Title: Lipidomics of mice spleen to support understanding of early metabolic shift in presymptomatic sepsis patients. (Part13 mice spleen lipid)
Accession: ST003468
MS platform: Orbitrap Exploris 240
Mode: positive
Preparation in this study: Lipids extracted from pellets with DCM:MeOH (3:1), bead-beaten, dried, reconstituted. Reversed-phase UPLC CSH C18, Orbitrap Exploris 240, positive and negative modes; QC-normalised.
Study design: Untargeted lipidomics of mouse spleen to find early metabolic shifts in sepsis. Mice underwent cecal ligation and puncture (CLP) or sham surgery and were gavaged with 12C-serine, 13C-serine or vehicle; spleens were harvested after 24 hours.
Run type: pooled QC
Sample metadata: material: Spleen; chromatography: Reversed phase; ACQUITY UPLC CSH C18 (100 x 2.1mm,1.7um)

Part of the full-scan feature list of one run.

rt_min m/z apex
5.35 763.544 6.8e5
5.36 773.532 9.9e5
5.38 804.553 2.2e6
5.39 808.512 2.2e6
5.39 730.245 1.1e6
5.39 910.271 8.1e5
5.39 707.169 5.2e5
5.39 707.209 5.2e5
5.40 426.431 7.3e5
5.40 930.247 6.9e5
5.40 854.210 6.0e5
5.42 933.127 1.1e6
5.42 655.220 7.3e5
5.42 918.151 7.1e5
5.42 917.148 6.4e5
5.43 726.305 3.2e6
5.43 928.248 1.9e6
5.43 954.241 1.4e6
5.43 935.127 1.2e6
5.43 225.043 7.6e5
5.43 429.089 7.0e5
5.43 359.028 6.9e5
5.43 227.449 5.1e5
5.44 712.291 5.7e6
5.44 968.260 5.3e6
5.44 371.101 5.3e6
5.44 940.229 4.8e6
5.44 445.120 3.8e6
5.44 671.182 3.7e6
5.44 805.265 3.6e6
5.44 691.172 3.4e6
5.44 577.126 3.1e6
5.44 299.062 2.8e6
5.44 697.255 1.7e6
5.44 955.243 1.6e6
5.44 684.454 1.4e6
5.44 610.184 1.3e6
5.44 835.295 1.1e6
5.44 373.081 9.5e5
5.44 285.010 8.2e5
5.44 519.138 7.9e5
5.44 696.257 7.7e5
5.44 759.207 7.4e5
5.44 675.199 6.9e5
5.44 281.052 6.1e5
5.44 520.141 5.1e5
5.45 672.180 2.7e6
5.45 203.086 1.9e6
5.45 1000.267 1.7e6
5.45 704.523 1.5e6
5.45 268.978 1.3e6
5.45 684.256 1.2e6
5.45 711.268 1.1e6
5.45 676.198 9.0e5
5.45 308.026 7.5e5
5.45 239.095 4.9e5
5.46 808.262 7.4e5
5.46 675.164 4.8e5
5.47 820.280 1.1e6
5.48 1001.270 1.1e6
5.49 744.260 1.5e6
5.51 837.621 6.4e5
5.55 972.164 2.3e6
5.55 1028.227 1.2e6
5.55 859.533 8.0e5
5.55 1000.195 6.8e5
5.55 731.246 5.0e5
5.56 767.135 5.2e6
5.56 741.195 3.9e6
5.56 832.295 3.6e6
5.56 876.560 3.0e6
5.56 797.162 1.0e6
5.56 834.528 8.9e5
5.56 788.197 7.3e5
5.56 881.515 6.0e5
5.56 789.197 5.9e5
5.57 804.227 6.1e6
5.57 783.110 5.0e6
5.57 745.154 4.2e6
5.57 754.538 3.2e6
5.57 517.903 1.9e6
5.57 727.143 1.0e6
5.57 781.187 8.1e5
5.57 1034.798 5.9e5
5.57 599.503 4.7e5
5.58 896.166 6.3e5
5.58 897.167 6.1e5
5.64 788.269 3.9e6
5.64 926.252 2.9e6
5.65 505.087 5.7e5
5.67 759.205 9.6e5
5.67 224.128 9.4e5
5.67 673.166 7.6e5
5.68 612.200 6.2e6
5.68 933.127 2.4e6
5.68 878.161 1.9e6
5.68 672.165 1.0e6
5.68 939.212 6.0e5
5.68 938.212 5.3e5
5.69 954.243 3.8e6
5.69 877.160 2.1e6
5.69 1000.268 9.6e5
5.70 917.151 1.8e6
5.71 902.575 2.9e6
5.71 885.549 5.9e5
5.71 907.530 5.0e5
5.72 754.563 1.5e6
5.72 698.500 1.1e6
5.72 726.531 5.0e5
5.74 852.554 6.0e5
5.75 202.078 4.8e6
5.75 804.265 4.2e6
5.75 806.264 3.0e6
5.75 812.524 1.3e6
5.75 819.283 1.1e6
5.75 203.086 1.1e6
5.75 791.211 1.1e6
5.75 712.198 8.8e5
5.75 755.565 8.0e5
5.75 762.508 6.7e5
5.75 285.010 5.0e5
5.76 864.231 4.9e6
5.76 866.230 3.2e6
5.76 687.105 2.7e6
5.76 784.513 2.6e6
5.76 669.156 2.3e6
5.76 687.120 2.2e6
5.76 688.102 2.1e6
5.76 728.231 1.9e6
5.76 299.062 1.7e6
5.76 707.112 1.1e6
5.76 356.070 7.9e5
5.76 744.198 7.0e5
5.76 819.241 5.1e5
5.77 730.538 6.9e6
5.77 857.129 1.5e6
5.77 822.148 1.4e6
5.77 911.219 1.2e6
5.77 843.153 6.2e5
5.77 359.029 4.8e5
5.79 801.161 2.7e6
5.79 878.252 1.5e6
5.79 841.153 6.1e5
5.79 842.154 5.3e5
5.79 892.263 5.2e5
5.80 865.232 3.7e6
5.80 867.231 1.6e6
5.80 986.216 5.7e5
5.81 701.196 6.3e5
5.81 203.081 5.4e5
5.82 700.197 5.4e5
5.83 804.552 5.2e5
5.84 917.150 2.0e6
5.84 910.219 1.5e6
5.85 954.244 5.1e6
5.85 933.127 2.8e6
5.85 877.159 1.9e6
5.85 939.211 9.4e5
5.86 918.148 2.4e6
5.86 850.251 8.4e5
5.87 788.269 2.3e6
5.87 689.560 1.8e6
5.87 640.233 9.6e5
5.87 938.211 8.0e5
5.88 653.230 5.3e5
5.88 429.089 5.1e5
5.89 445.120 5.1e6
5.89 668.263 2.2e6
5.89 519.139 1.1e6
5.89 797.163 6.9e5
5.89 225.043 5.8e5
5.89 798.163 5.7e5
5.89 631.172 5.3e5
5.90 355.070 2.5e6
5.90 647.144 2.1e6
5.90 741.195 1.9e6
5.90 781.187 5.9e5
5.90 641.232 5.4e5
5.91 832.294 2.6e6
5.91 805.265 1.8e6
5.91 856.586 1.3e6
5.91 799.159 4.9e5
5.93 810.528 1.1e6
5.93 878.574 6.0e5
5.95 517.902 6.0e5
5.97 927.252 1.0e6
5.97 928.251 1.0e6
5.98 804.226 3.3e6
5.98 818.242 3.0e6
5.98 747.152 1.7e6
5.98 767.135 1.4e6
5.98 760.513 9.0e5
5.99 790.212 6.8e6
5.99 783.110 3.5e6
5.99 745.154 2.3e6
5.99 746.154 1.9e6
6.00 670.242 6.9e6
6.00 577.127 1.5e6
6.00 698.274 9.6e5
6.03 972.164 2.4e6
6.03 1028.226 1.1e6
6.03 1000.268 8.3e5
6.05 1000.195 6.5e5
6.08 730.245 1.2e6
6.09 723.143 2.8e6
6.09 669.155 1.1e6
6.09 690.181 1.1e6
6.10 780.554 6.2e6
6.10 788.522 4.7e6
6.10 744.261 2.0e6
6.10 910.222 1.6e6
6.14 865.268 3.9e6
6.14 227.450 2.3e6
6.14 361.026 2.0e6
6.14 897.300 1.9e6
6.14 266.999 1.6e6
6.15 895.303 6.9e6
6.15 852.111 5.8e6
6.15 877.261 5.8e6
6.15 212.566 5.5e6
6.15 308.026 4.1e6
6.15 835.231 3.7e6
6.15 884.280 2.3e6
6.15 248.059 2.1e6
6.15 577.126 1.6e6
6.15 213.309 1.6e6
6.15 212.937 1.3e6
6.16 225.043 4.8e6
6.16 901.262 4.2e6
6.16 912.311 2.6e6
6.16 415.037 2.5e6
6.16 906.256 2.2e6
6.16 876.264 2.2e6
6.16 213.059 2.0e6
6.16 341.018 1.7e6
6.16 269.978 1.6e6
6.16 270.975 1.6e6
6.16 212.688 1.5e6
6.18 852.388 6.1e6
6.18 429.089 6.0e6
6.18 281.051 4.0e6
6.18 360.028 3.9e6
6.18 227.022 3.2e6
6.18 852.081 2.9e6
6.18 212.559 2.4e6
6.18 213.315 2.3e6
6.18 283.030 2.2e6
6.19 864.266 4.2e6
6.19 223.064 3.4e6
6.19 212.816 3.3e6
6.19 213.065 3.2e6
6.19 866.265 2.9e6
6.20 857.202 6.9e6
6.20 463.130 2.2e6
6.20 297.083 2.2e6
6.20 859.249 2.2e6
6.21 896.298 4.0e6
6.22 875.178 4.3e6
6.23 779.231 2.6e6
6.23 554.176 1.1e6
6.26 503.108 1.0e6
6.26 239.095 8.9e5
6.27 519.139 4.2e6
6.27 609.188 2.4e6
6.27 654.247 2.1e6
6.27 669.155 8.0e5
6.27 1000.266 7.9e5
6.27 763.182 6.2e5
6.28 582.473 2.2e6
6.28 388.394 1.3e6
6.28 751.583 1.1e6
6.28 656.247 9.8e5
6.29 724.144 4.7e6
6.29 758.276 2.1e6
6.29 655.195 1.1e6
6.29 727.140 9.4e5
6.29 221.084 5.7e5
6.31 716.229 7.9e5
6.31 758.560 7.8e5
6.31 748.257 6.7e5
6.32 563.074 4.2e6
6.32 728.231 2.6e6
6.32 475.004 1.7e6
6.32 727.235 1.5e6
6.32 769.140 1.1e6
6.32 719.540 6.3e5
6.32 769.281 5.3e5
6.32 667.177 5.1e5
6.33 579.106 3.5e6
6.33 770.142 9.4e5
6.33 656.195 6.3e5
6.33 1042.279 5.4e5
6.34 725.141 3.6e6
6.34 707.169 3.1e6
6.35 1044.277 5.3e5
6.36 819.173 6.6e6
6.36 968.260 3.2e6
6.36 801.162 1.9e6
6.36 857.129 1.5e6
6.36 729.122 1.5e6
6.36 730.124 1.4e6
6.36 740.547 1.2e6
6.36 954.241 9.1e5
6.36 717.230 5.6e5
6.36 820.279 5.2e5
6.36 934.127 4.8e5
6.37 768.553 2.3e6
6.37 841.153 1.8e6
6.37 804.551 1.0e6
6.37 926.252 7.8e5
6.37 681.473 7.8e5
6.37 877.160 6.0e5
6.37 935.126 5.7e5
6.37 630.191 4.8e5
6.38 864.228 4.9e6
6.38 940.228 2.5e6
6.38 726.531 1.7e6
6.39 956.244 7.0e5
6.39 933.127 5.8e5
6.40 986.216 2.7e6
6.40 731.209 1.3e6
6.40 732.207 1.0e6
6.41 730.208 1.6e6
6.41 450.431 9.2e5
6.41 1014.247 9.0e5
6.41 1043.278 4.8e5
6.42 648.254 9.8e5
6.46 655.248 2.3e6
6.46 647.145 9.6e5
6.46 668.263 5.0e5
6.47 654.247 3.2e6
6.47 519.139 2.8e6
6.47 804.262 6.2e5
6.48 522.152 9.0e5
6.48 447.118 7.0e5
6.48 832.295 5.5e5
6.49 892.257 3.8e6
6.49 788.232 1.4e6
6.49 743.173 8.9e5
6.49 856.585 7.3e5
6.51 445.120 2.7e6
6.51 670.240 1.7e6
6.51 842.198 6.5e5
6.51 765.197 5.3e5
6.52 710.168 3.1e6
6.52 593.158 2.6e6
6.52 895.259 1.8e6
6.52 671.242 1.3e6
6.52 744.304 5.4e5
6.52 430.089 5.1e5
6.53 716.229 2.2e6
6.53 740.559 9.4e5
6.53 672.240 9.1e5
6.53 429.089 8.4e5
6.53 871.569 6.6e5
6.54 580.107 4.8e6
6.54 203.086 1.6e6
6.54 523.097 1.3e6
6.54 655.141 1.1e6
6.54 791.121 1.1e6
6.54 614.160 9.5e5
6.54 356.070 7.4e5
6.54 357.067 4.8e5
6.56 758.276 6.3e6
6.56 418.995 6.8e5
6.56 639.164 5.7e5
6.56 747.218 5.3e5
6.57 655.195 4.1e6
6.57 475.004 3.6e6
6.57 704.294 2.1e6
6.57 769.140 1.9e6
6.57 618.153 5.1e5
6.57 798.158 5.1e5
6.58 747.259 4.0e6
6.58 656.195 3.0e6
6.58 612.164 2.7e6
6.58 727.235 1.9e6
6.58 684.203 1.7e6
6.58 762.273 5.7e5
6.58 227.451 5.4e5
6.59 702.276 2.9e6
6.60 203.081 1.1e6
6.60 524.097 5.8e5
6.61 969.261 2.6e6
6.62 764.521 5.3e6
6.62 816.590 4.0e6
6.62 742.562 2.8e6
6.62 792.576 1.2e6
6.62 972.255 9.5e5
6.62 775.549 6.9e5
6.63 915.196 5.9e6
6.63 882.601 4.7e6
6.63 570.548 3.6e6
6.63 798.527 2.0e6
6.64 812.545 8.0e5
6.64 738.507 7.9e5
6.65 730.538 2.7e6
6.65 706.539 1.1e6
6.65 659.491 5.5e5
6.65 836.544 5.2e5
